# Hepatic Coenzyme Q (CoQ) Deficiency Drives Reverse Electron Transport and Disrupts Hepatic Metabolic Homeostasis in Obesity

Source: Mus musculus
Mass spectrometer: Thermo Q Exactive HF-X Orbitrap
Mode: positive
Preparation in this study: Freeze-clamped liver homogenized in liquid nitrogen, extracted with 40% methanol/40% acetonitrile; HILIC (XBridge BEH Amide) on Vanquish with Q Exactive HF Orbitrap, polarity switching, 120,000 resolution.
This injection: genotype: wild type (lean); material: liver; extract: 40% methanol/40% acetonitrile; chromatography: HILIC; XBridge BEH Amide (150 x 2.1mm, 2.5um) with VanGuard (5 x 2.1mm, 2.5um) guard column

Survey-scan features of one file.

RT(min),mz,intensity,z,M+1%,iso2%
9.79,278.064,1.8e4,-,-,-
9.79,268.893,1.7e4,-,-,-
9.81,479.151,5.4e4,-,-,-
9.81,242.907,2.3e4,-,-,-
9.81,198.906,2.1e4,-,-,-
9.83,214.048,5.0e4,-,-,-
9.83,185.098,2.0e4,-,-,-
9.83,232.170,1.6e4,-,-,-
9.85,230.086,3.9e4,-,-,-
9.85,316.979,3.2e4,-,-,-
9.85,359.026,2.8e4,-,-,-
9.85,240.998,2.8e4,-,-,-
9.85,272.039,2.5e4,-,-,-
9.85,287.092,2.5e4,-,-,-
9.85,208.181,2.3e4,-,-,-
9.85,344.114,1.7e4,-,-,-
9.88,450.019,1.6e5,-,-,-
9.88,307.083,1.1e5,2,19,-
9.88,261.048,1.0e5,-,-,-
9.88,263.038,8.8e4,-,-,-
9.88,144.950,8.0e4,-,-,-
9.88,162.993,7.9e4,-,-,-
9.88,371.316,7.8e4,-,-,-
9.88,450.158,7.4e4,-,-,-
9.88,386.124,6.0e4,-,-,-
9.88,240.001,5.0e4,-,-,-
9.88,501.199,5.0e4,-,-,-
9.88,271.040,3.9e4,-,-,-
9.88,521.089,3.8e4,-,-,-
9.88,146.948,3.8e4,-,-,-
9.88,259.061,3.7e4,-,-,-
9.88,223.045,3.6e4,-,-,-
9.88,720.035,3.1e4,-,-,-
9.88,235.061,2.8e4,-,-,-
9.88,403.151,2.7e4,-,-,-
9.88,254.975,2.6e4,-,-,-
9.88,144.918,2.6e4,-,-,-
9.88,297.022,2.6e4,-,-,-
9.88,572.236,2.2e4,-,-,-
9.88,303.087,2.1e4,-,-,-
9.88,465.984,2.0e4,-,-,-
9.88,657.123,1.7e4,-,-,-
9.88,346.132,1.6e4,-,-,-
9.88,199.009,1.6e4,-,-,-
9.88,197.989,1.5e4,-,-,-
9.88,329.005,1.5e4,-,-,-
9.90,260.049,1.6e5,2,18,-
9.90,240.056,1.4e5,-,-,-
9.90,430.162,1.1e5,-,-,-
9.90,212.897,1.1e5,-,-,-
9.90,519.091,9.0e4,-,-,-
9.90,635.141,8.4e4,-,-,-
9.90,192.888,6.6e4,-,-,-
9.90,198.089,6.5e4,-,-,-
9.90,263.056,6.3e4,-,-,-
9.90,242.054,6.2e4,-,-,-
9.90,718.037,6.2e4,-,-,-
9.90,258.110,6.2e4,-,-,-
9.90,678.066,5.4e4,-,-,-
9.90,194.886,5.4e4,-,-,-
9.90,670.078,4.8e4,-,-,-
9.90,472.001,4.7e4,-,-,-
9.90,261.076,4.3e4,-,-,-
9.90,289.071,4.3e4,-,-,-
9.90,192.967,3.7e4,-,-,-
9.90,164.991,3.3e4,-,-,-
9.90,120.982,3.2e4,-,-,-
9.90,528.199,2.8e4,-,-,-
9.90,112.112,2.5e4,-,-,-
9.90,303.047,2.5e4,-,-,-
9.90,712.020,2.3e4,-,-,-
9.90,408.180,2.2e4,-,-,-
9.90,288.066,2.2e4,-,-,-
9.90,283.045,2.1e4,-,-,-
9.90,232.062,2.1e4,-,-,-
9.90,329.193,1.9e4,-,-,-
9.90,360.147,1.9e4,-,-,-
9.90,395.196,1.8e4,-,-,-
9.90,149.129,1.8e4,-,-,-
9.90,156.962,1.6e4,-,-,-
9.90,414.270,1.5e4,-,-,-
9.92,147.977,9.0e4,-,-,-
9.92,220.895,5.0e4,-,-,-
9.92,147.013,4.4e4,-,-,-
9.92,330.098,3.4e4,-,-,-
9.92,282.048,3.1e4,-,-,-
9.92,163.123,2.7e4,-,-,-
9.92,214.895,2.5e4,-,-,-
9.92,232.071,2.3e4,-,-,-
9.92,172.988,2.2e4,-,-,-
9.92,104.953,2.2e4,-,-,-
9.92,187.004,2.1e4,-,-,-
9.92,195.172,1.8e4,-,-,-
9.92,229.034,1.8e4,-,-,-
9.92,244.166,1.8e4,-,-,-
9.92,122.981,1.5e4,-,-,-
9.94,162.009,7.1e4,-,-,-
9.94,265.887,4.5e4,-,-,-
9.94,267.885,3.9e4,-,-,-
9.94,740.019,2.2e4,-,-,-
9.94,277.072,2.1e4,-,-,-
9.97,145.979,1.6e5,-,-,-
9.97,210.899,1.3e5,-,-,-
9.97,272.089,3.3e4,-,-,-
9.97,252.939,2.5e4,-,-,-
9.97,189.997,2.1e4,-,-,-
9.97,336.153,1.7e4,-,-,-
9.97,241.059,1.7e4,-,-,-
9.97,219.109,1.5e4,-,-,-
9.99,669.079,1.3e5,-,-,-
9.99,144.951,7.8e4,-,-,-
9.99,671.074,4.7e4,1,33,-
9.99,187.999,4.6e4,-,-,-
9.99,187.000,2.0e4,-,-,-
9.99,169.127,1.9e4,-,-,-
9.99,144.963,1.8e4,-,-,-
9.99,196.885,1.6e4,-,-,-
9.99,145.009,1.5e4,-,-,-
10.01,222.893,4.2e4,-,-,-
10.01,147.013,3.2e4,-,-,-
10.01,227.035,3.1e4,-,-,-
10.01,146.948,2.7e4,-,-,-
10.01,171.993,2.1e4,-,-,-
10.01,431.165,2.0e4,-,-,-
10.01,183.982,2.0e4,-,-,-
10.01,304.098,1.9e4,-,-,-
10.01,234.912,1.7e4,-,-,-
10.04,286.087,2.1e5,-,-,-
10.04,367.139,1.5e5,-,-,-
10.04,86.097,1.0e5,-,-,-
10.04,228.037,9.7e4,-,-,-
10.04,125.000,9.7e4,-,-,-
10.04,185.071,7.4e4,-,-,-
10.04,340.028,6.5e4,-,-,-
10.04,282.041,4.7e4,-,-,-
10.04,422.067,4.1e4,-,-,-
10.04,449.088,3.5e4,-,-,-
10.04,326.014,3.3e4,-,-,-
10.04,404.057,2.9e4,-,-,-
10.04,287.022,2.5e4,-,-,-
10.04,168.964,2.0e4,-,-,-
10.04,399.347,1.7e4,-,-,-
10.06,389.121,1.3e5,-,-,-
10.06,263.050,8.5e4,1,30,-
10.06,308.069,6.5e4,-,-,-
10.06,362.010,4.5e4,-,-,-
10.06,90.064,3.3e4,-,-,-
10.06,464.115,2.4e4,-,-,-
10.06,345.002,1.8e4,-,-,-
10.08,98.985,1.4e5,-,-,-
10.08,207.005,1.1e5,-,-,-
10.08,305.001,9.2e4,-,-,-
10.08,130.159,9.0e4,-,-,-
10.08,109.029,5.5e4,-,-,-
10.08,268.030,3.6e4,-,-,-
10.08,326.983,2.8e4,-,-,-
10.08,103.937,1.9e4,-,-,-
10.08,324.147,1.6e4,-,-,-
10.08,347.996,1.6e4,-,-,-
10.08,245.107,1.5e4,-,-,-
10.10,278.064,8.8e4,-,-,-
10.10,184.027,4.7e4,-,-,-
10.10,189.010,3.2e4,-,-,-
10.10,280.092,2.4e4,-,-,-
10.10,292.127,2.1e4,-,-,-
10.10,250.941,2.0e4,-,-,-
10.10,178.036,1.7e4,-,-,-
10.10,130.098,1.7e4,-,-,-
10.10,162.113,1.6e4,-,-,-
10.12,133.960,1.9e5,-,-,-
10.12,291.130,8.3e4,-,-,-
10.12,84.045,2.3e4,-,-,-
10.12,295.098,1.5e4,-,-,-
10.14,322.848,3.6e4,-,-,-
10.14,179.035,3.1e4,-,-,-
10.14,177.124,2.5e4,-,-,-
10.14,343.004,2.3e4,-,-,-
10.14,302.103,1.7e4,-,-,-
10.14,239.216,1.5e4,-,-,-
10.14,283.045,1.5e4,-,-,-
10.14,232.062,1.5e4,-,-,-
10.16,232.141,2.4e4,-,-,-
10.16,520.333,1.6e4,-,-,-
10.16,228.196,1.5e4,-,-,-
10.19,205.170,2.5e4,-,-,-
10.21,338.076,4.8e4,-,-,-
10.23,326.844,2.2e4,-,-,-
10.23,227.176,1.6e4,-,-,-
10.23,322.919,1.5e4,-,-,-
10.25,324.846,4.5e4,-,-,-
10.25,254.975,2.0e4,-,-,-
10.25,147.013,1.7e4,-,-,-
10.25,282.048,1.7e4,-,-,-
10.25,220.888,1.6e4,-,-,-
10.28,315.087,2.6e4,-,-,-
10.30,274.941,8.7e4,-,-,-
10.30,316.979,4.0e4,-,-,-
10.30,189.074,3.4e4,-,-,-
10.30,394.301,1.9e4,-,-,-
10.33,196.073,4.4e4,-,-,-
